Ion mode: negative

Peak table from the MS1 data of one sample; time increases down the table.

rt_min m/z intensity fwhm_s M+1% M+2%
17.42 218.832 4.2e1 7 - -
17.42 485.285 3.3e1 4 - -
17.42 713.190 2.7e1 9 - -
17.42 573.187 1.8e1 9 - -
17.42 409.279 1.0e1 3 - -
17.42 523.351 9.1e0 4 - -
17.42 438.347 9.1e0 5 - -
17.42 617.397 5.8e0 6 - -
17.43 695.558 2.0e1 4 - -
17.43 641.509 1.7e1 2 - -
17.44 926.263 2.3e1 4 - -
17.44 735.583 8.1e0 3 - -
17.45 407.269 1.6e1 10 - -
17.45 759.623 3.3e1 9 - -
17.45 468.331 2.3e1 7 - -
17.45 572.436 1.8e1 3 - -
17.45 486.291 1.4e1 8 - -
17.46 599.387 1.2e1 6 - -
17.47 667.529 3.8e1 4 - -
17.47 201.860 3.2e1 10 - -
17.48 118.904 4.0e1 29 - -
17.48 820.544 2.4e1 3 - -
17.48 681.529 2.2e1 4 - -
17.48 808.653 2.0e1 6 - -
17.48 711.508 1.6e1 4 - -
17.48 197.858 1.5e1 4 - -
17.48 150.897 1.4e1 7 - -
17.48 701.505 1.0e1 5 - -
17.49 917.670 1.9e1 4 - -
17.49 693.541 1.4e1 4 - -
17.49 132.929 8.1e0 3 - -
17.50 293.185 1.6e1 12 - -
17.50 915.690 2.8e1 4 - -
17.50 887.657 1.9e1 4 - -
17.50 700.514 1.6e1 3 - -
17.50 120.899 1.2e1 6 - -
17.50 796.615 1.1e1 6 - -
17.50 719.475 5.8e0 4 - -
17.51 760.624 2.1e1 5 - -
17.52 699.520 3.3e1 5 - -
17.52 713.514 3.0e1 8 - -
17.52 655.489 1.3e1 3 - -
17.52 715.184 7.9e0 5 - -
17.53 132.904 2.4e1 7 - -
17.53 137.894 1.9e1 12 - -
17.53 178.847 1.2e1 8 - -
17.53 118.933 1.1e1 5 - -
17.54 220.826 1.9e1 3 - -
17.54 198.864 1.6e1 7 - -
17.54 613.478 1.2e1 5 - -
17.55 466.369 4.2e1 4 - -
17.55 888.665 1.0e1 6 - -
17.55 715.528 9.1e0 5 - -
17.55 145.929 8.1e0 5 - -
17.55 709.610 5.5e0 4 - -
17.56 695.551 4.6e1 9 - -
17.56 915.669 3.3e1 5 - -
17.56 201.856 2.5e1 6 - -
17.56 479.353 2.0e1 4 - -
17.56 714.206 1.4e1 3 - -
17.56 183.858 6.1e0 5 - -
17.56 759.612 3.0e1 7 - -
17.56 691.546 2.6e1 3 - -
17.56 885.690 2.5e1 7 - -
17.56 917.693 2.5e1 4 - -
17.56 482.340 2.0e1 10 - -
17.56 222.848 1.8e1 14 - -
17.56 681.525 1.7e1 3 - -
17.56 833.620 7.1e0 6 - -
17.57 683.505 2.2e1 5 - -
17.58 711.482 9.5e0 4 - -
17.59 481.348 3.6e1 4 - -
17.60 221.805 4.4e1 7 - -
17.61 225.802 3.6e1 5 - -
17.61 135.895 2.7e1 6 - -
17.61 203.876 2.0e1 3 - -
17.61 102.939 1.9e1 5 - -
17.61 182.995 1.6e1 7 - -
17.61 692.538 1.3e1 5 - -
17.61 707.490 9.1e0 5 - -
17.61 485.289 3.1e1 8 - -
17.61 125.933 3.0e1 6 - -
17.61 222.844 2.0e1 4 - -
17.61 127.903 1.3e1 3 - -
17.61 139.946 1.0e1 3 - -
17.61 927.277 9.8e0 4 - -
17.61 738.575 7.1e0 7 - -
17.62 198.839 1.9e1 5 - -
17.63 136.865 2.6e1 7 - -
17.63 572.434 1.5e1 4 - -
17.64 473.260 3.3e1 7 - -
17.64 901.688 1.7e1 6 - -
17.64 145.925 1.1e1 9 - -
17.65 885.699 1.9e1 4 - -
17.66 764.589 1.2e1 3 - -
17.66 234.829 1.2e1 8 - -
17.67 451.340 4.3e1 8 47 -
17.67 713.180 2.1e1 8 62 -
17.67 886.684 1.0e1 4 - -
17.68 795.616 2.0e1 5 - -
17.68 641.479 9.1e0 3 - -
17.68 197.859 6.1e0 5 - -
17.69 918.682 9.1e0 3 - -
17.70 125.930 2.4e1 11 - -
17.70 201.857 2.2e1 4 - -
17.70 263.170 1.5e1 3 - -
17.71 719.469 4.3e1 5 - -
17.71 759.633 3.3e1 8 - -
17.71 481.336 3.2e1 4 - -
17.71 293.187 1.2e1 6 - -
17.71 761.623 1.2e1 7 - -
17.72 135.899 3.9e1 7 - -
17.72 485.293 3.5e1 3 - -
17.72 118.905 3.3e1 3 - -
17.72 102.933 1.4e1 3 - -
17.73 339.203 1.9e1 5 - -
17.73 873.610 1.0e1 4 - -
17.73 145.933 7.1e0 4 - -
17.74 709.589 1.5e1 3 - -
17.74 120.900 1.2e1 6 - -
17.75 926.252 2.1e1 4 - -
17.75 903.676 1.2e1 4 - -
17.76 613.435 3.5e1 7 - -
17.76 915.676 2.4e1 5 - -
17.76 760.620 1.6e1 3 - -
17.77 141.928 9.6e0 5 - -
17.77 695.554 2.1e1 6 - -
17.77 294.775 1.0e1 3 - -
17.84 142.945 3.7e1 2 - -
17.84 177.848 3.5e1 5 - -
17.84 103.919 3.4e1 2 - -
17.86 122.897 2.8e1 7 - -
17.87 118.904 2.4e1 3 - -
17.88 200.814 3.6e1 3 - -
17.88 358.725 3.5e1 5 - -
17.89 143.869 4.3e1 4 - -
17.90 157.866 3.9e1 6 - -
17.90 507.638 1.7e1 3 - -
17.91 100.930 2.5e1 8 - -
17.91 484.667 1.7e1 4 - -
17.92 163.850 3.8e1 4 - -
17.92 412.763 2.2e1 6 - -
17.93 332.800 2.4e1 3 - -
17.93 753.559 2.3e1 2 - -
17.93 255.836 2.0e1 3 - -
17.94 252.834 3.9e1 3 - -
17.94 138.910 3.1e1 9 - -
17.94 414.758 2.8e1 7 - -
17.94 843.513 1.9e1 6 - -
17.94 508.714 1.7e1 5 - -
17.94 754.598 1.3e1 4 - -
17.95 377.795 2.4e1 4 - -
17.95 757.590 2.1e1 7 - -
17.95 445.754 1.7e1 5 - -
17.95 942.464 1.5e1 3 - -
17.96 525.707 4.3e1 9 - -
17.96 336.806 3.7e1 3 - -
17.96 759.580 3.6e1 6 - -
17.96 658.649 3.1e1 5 - -
17.96 190.878 2.8e1 6 - -
17.96 527.705 2.2e1 6 - -
17.96 710.591 2.0e1 5 - -
17.96 579.678 1.3e1 5 - -
17.97 461.766 2.1e1 5 - -
17.97 946.499 1.2e1 5 - -
17.98 443.761 2.5e1 5 - -
17.98 326.779 2.4e1 6 - -
17.98 788.536 2.3e1 5 - -
17.98 261.872 2.2e1 6 - -
17.98 659.590 1.2e1 4 - -
17.99 420.793 4.4e1 4 - -
17.99 560.702 4.0e1 5 - -
17.99 364.805 2.9e1 3 - -
17.99 125.877 2.3e1 3 - -
17.99 693.602 2.2e1 4 - -
17.99 347.800 2.2e1 9 - -
17.99 465.789 1.9e1 3 - -
17.99 132.868 1.6e1 3 - -
17.99 812.559 1.3e1 4 - -
17.99 617.679 1.1e1 5 - -
17.99 804.571 2.7e1 3 - -
17.99 523.710 2.6e1 8 - -
17.99 609.636 2.1e1 4 - -
17.99 574.686 1.8e1 4 - -
17.99 186.876 1.7e1 4 - -
18.00 379.789 3.5e1 6 - -
18.00 683.647 2.6e1 5 - -
18.00 703.632 2.3e1 4 - -
18.00 527.705 2.2e1 6 - -
18.00 186.883 1.5e1 5 - -
18.00 162.938 1.5e1 3 - -
18.01 497.721 1.6e1 7 - -
18.01 101.942 1.5e1 13 - -
18.01 669.638 1.5e1 4 - -
18.01 350.842 1.3e1 5 - -
18.02 706.616 2.3e1 5 - -
18.02 626.648 2.0e1 5 - -
18.02 100.953 1.6e1 5 - -
18.02 517.706 1.4e1 3 - -
18.03 182.899 3.3e1 2 - -
18.03 207.833 2.4e1 3 - -
18.03 335.796 2.2e1 7 - -
18.04 541.724 4.5e1 7 - -
18.04 671.646 3.6e1 4 - -
18.04 376.795 2.3e1 7 - -
18.04 129.882 1.9e1 10 - -
18.04 215.869 1.6e1 3 - -
18.04 621.663 1.1e1 5 - -
18.05 424.793 4.5e1 3 - -
18.05 420.795 3.6e1 6 - -
18.05 562.704 2.2e1 7 - -
18.05 644.633 1.5e1 4 - -
18.05 163.849 1.2e1 5 - -
18.05 736.600 1.1e1 3 - -
18.05 833.559 1.1e1 4 - -
18.05 899.479 9.1e0 4 - -
18.05 538.710 2.1e1 5 - -
18.05 117.935 1.6e1 6 - -
18.06 455.790 1.9e1 6 - -
18.06 683.636 1.6e1 3 - -
18.06 308.866 1.5e1 7 - -
18.06 617.642 1.4e1 3 - -
18.08 334.792 4.0e1 3 - -
18.08 219.874 1.9e1 4 - -
18.08 130.893 1.3e1 5 - -
18.08 230.873 1.3e1 4 - -
18.09 755.592 1.5e1 7 - -
18.09 318.803 1.1e1 4 - -
18.09 340.840 8.1e0 3 - -
18.10 759.588 2.0e1 4 - -
18.10 525.720 3.7e1 8 - -
18.10 689.595 9.1e0 5 - -
18.11 496.720 2.5e1 5 - -
18.11 335.808 2.1e1 4 - -
18.11 336.801 1.7e1 5 - -
18.11 459.759 1.7e1 3 - -
18.11 555.698 7.1e0 5 - -
18.12 685.643 1.9e1 4 - -
18.12 465.786 9.1e0 3 - -
18.13 469.784 4.1e1 5 - -
18.13 364.804 2.8e1 4 - -
18.13 319.809 2.0e1 3 - -
18.13 261.877 1.4e1 5 - -
18.13 673.650 1.3e1 4 - -
18.13 100.956 1.1e1 5 - -
18.13 128.930 8.1e0 5 - -
18.14 611.720 1.5e1 5 - -
18.14 105.938 1.0e1 4 - -
18.14 693.610 9.1e0 4 - -
18.15 134.987 8.5e0 9 - -
18.15 129.937 5.1e0 4 - -
18.16 218.869 3.6e1 3 - -
18.16 451.794 1.2e1 7 - -
18.16 275.804 4.3e0 3 - -
18.16 116.927 2.0e1 3 - -
18.16 186.885 1.2e1 6 - -
18.16 510.724 1.0e1 4 - -
18.17 453.797 3.1e1 7 - -
18.17 342.819 1.6e1 5 - -
18.17 421.788 1.2e1 6 - -
18.17 527.712 8.1e0 4 - -
18.17 460.739 7.1e0 3 - -
18.18 669.659 9.1e0 4 - -
18.18 681.622 9.1e0 2 - -
18.19 183.014 1.5e1 7 - -
18.19 178.983 7.1e0 4 - -
18.20 261.871 1.2e1 7 - -
18.20 712.582 5.1e0 6 - -
18.21 100.953 9.1e0 2 - -
18.21 262.861 4.6e1 13 - -
18.21 152.901 2.3e1 7 - -
18.21 336.807 1.5e1 3 - -
18.21 552.721 8.1e0 5 - -
18.22 467.802 1.3e1 6 - -
18.23 206.982 1.3e1 5 - -
18.25 145.932 2.5e1 7 - -
18.25 103.926 2.0e1 6 - -
18.25 136.916 1.0e1 2 - -
18.25 414.751 6.1e0 5 - -
18.26 671.648 1.5e1 5 - -
18.26 116.928 1.4e1 7 - -
18.26 178.976 9.8e0 4 - -
18.27 105.938 1.0e1 6 - -
18.27 101.940 9.1e0 6 - -
18.27 216.879 5.8e0 5 - -
18.27 408.790 1.1e1 2 - -
18.27 459.754 1.1e1 4 - -
18.27 336.793 7.1e0 4 - -
18.28 605.675 8.1e0 5 - -
18.28 117.941 7.1e0 6 - -
18.28 160.893 6.1e0 4 - -
18.28 519.717 4.1e0 3 - -
18.29 175.859 9.0e0 4 - -
18.30 352.859 2.8e1 7 - -
18.30 100.936 9.1e0 9 - -
18.30 134.867 6.1e0 5 - -
18.31 480.722 9.0e0 10 - -
18.31 148.910 5.4e0 9 - -
18.31 235.927 4.1e0 4 - -
18.31 741.586 3.4e0 4 - -
18.32 406.754 5.1e0 4 - -
18.32 128.931 3.4e0 4 - -
18.35 145.879 6.1e0 4 - -
18.36 615.716 1.6e1 3 - -
18.36 206.978 1.2e1 4 - -
18.36 447.743 5.1e0 4 - -
18.36 638.616 5.1e0 4 - -
18.36 756.588 3.0e0 4 - -
18.36 761.654 2.0e0 6 - -
18.37 150.918 9.1e0 3 - -
18.38 554.718 6.1e0 3 - -
18.38 162.987 1.7e1 12 - -
18.38 129.886 7.8e0 3 - -
18.39 638.616 5.1e0 4 - -
18.39 682.612 4.1e0 4 - -
18.39 158.887 3.0e0 3 - -
18.40 190.933 4.5e1 13 - -
18.40 145.931 2.0e1 5 - -
18.40 537.714 8.1e0 5 - -
18.40 500.748 4.7e0 4 - -
18.40 177.872 3.0e0 4 - -
18.41 160.894 1.1e1 4 - -
18.41 197.899 2.0e0 4 - -
18.42 159.894 9.1e0 4 - -
18.43 602.700 7.1e0 2 - -
18.43 100.958 6.1e0 2 - -
18.43 196.882 2.0e0 5 - -
18.43 716.620 9.4e0 5 - -
18.43 172.882 7.1e0 6 - -
18.43 118.949 4.7e0 4 - -
18.43 601.698 3.0e0 5 - -
18.43 158.947 2.0e0 6 - -
18.44 118.994 8.3e0 16 - -
18.44 234.916 6.1e0 5 - -
18.45 217.861 3.4e1 4 - -
18.45 465.794 4.1e0 4 - -
18.45 355.805 3.0e0 4 - -
18.45 530.719 3.0e0 6 - -
18.46 130.893 7.1e0 6 - -
18.47 210.953 5.1e0 4 - -
18.47 375.785 4.1e0 5 - -
18.47 749.596 2.0e0 4 - -
18.48 307.859 3.3e1 8 - -
18.48 521.727 7.1e0 4 - -
18.49 262.866 2.3e1 6 - -
18.49 582.683 5.1e0 5 - -
18.50 241.897 3.0e0 4 - -
18.50 149.922 2.0e0 4 - -
18.50 778.614 2.0e0 4 - -
18.51 173.873 3.2e1 13 - -
18.52 263.868 2.6e1 6 - -
18.52 158.900 9.1e0 5 - -
18.53 352.860 1.4e1 5 - -
18.53 117.937 5.1e0 16 - -
18.53 215.871 3.0e0 5 - -
18.53 509.758 2.0e0 3 - -
18.54 469.787 1.4e1 8 - -
18.54 136.911 6.1e0 7 - -
18.54 331.805 3.0e0 6 - -
18.54 453.793 1.1e1 4 - -
18.54 156.890 6.2e0 6 - -
18.55 134.992 1.2e1 7 - -
18.55 429.827 3.0e0 4 - -
18.55 572.728 3.0e0 3 - -
18.55 188.914 3.0e0 5 - -
18.56 134.988 1.6e1 6 - -
18.57 181.897 3.0e0 4 - -
18.58 162.894 1.4e1 7 - -
18.58 118.997 1.1e1 2 - -
18.58 455.768 5.1e0 5 - -
18.58 215.871 3.0e0 5 - -
18.59 152.900 2.4e1 4 - -
18.60 164.904 8.1e0 6 - -
18.60 260.870 7.1e0 5 - -
18.60 165.900 3.0e0 4 - -
18.60 531.729 3.0e0 2 - -
18.60 336.863 8.0e0 6 - -
18.60 646.645 4.1e0 5 - -
18.60 535.725 3.0e0 2 - -
18.61 103.921 1.2e1 8 - -
18.61 334.783 9.1e0 5 - -
18.61 420.801 8.1e0 5 - -
18.61 427.795 4.1e0 5 - -
18.62 101.939 6.0e0 4 - -
18.63 190.930 3.8e1 15 - -
18.63 194.905 5.1e0 3 - -
18.64 162.900 1.8e1 6 - -
18.64 180.898 8.7e0 5 - -
18.65 234.918 5.1e0 6 - -
18.65 331.809 2.0e0 6 - -
18.66 159.894 1.3e1 4 - -
18.66 229.027 5.1e0 5 - -
18.66 580.659 3.0e0 3 - -
18.66 182.962 3.0e0 4 - -
18.66 452.719 2.0e0 5 - -
18.67 115.922 5.6e0 7 - -
18.67 165.912 5.1e0 4 - -
18.69 162.983 1.9e1 9 - -
18.69 134.870 8.1e0 6 - -
18.70 178.975 1.2e1 4 - -
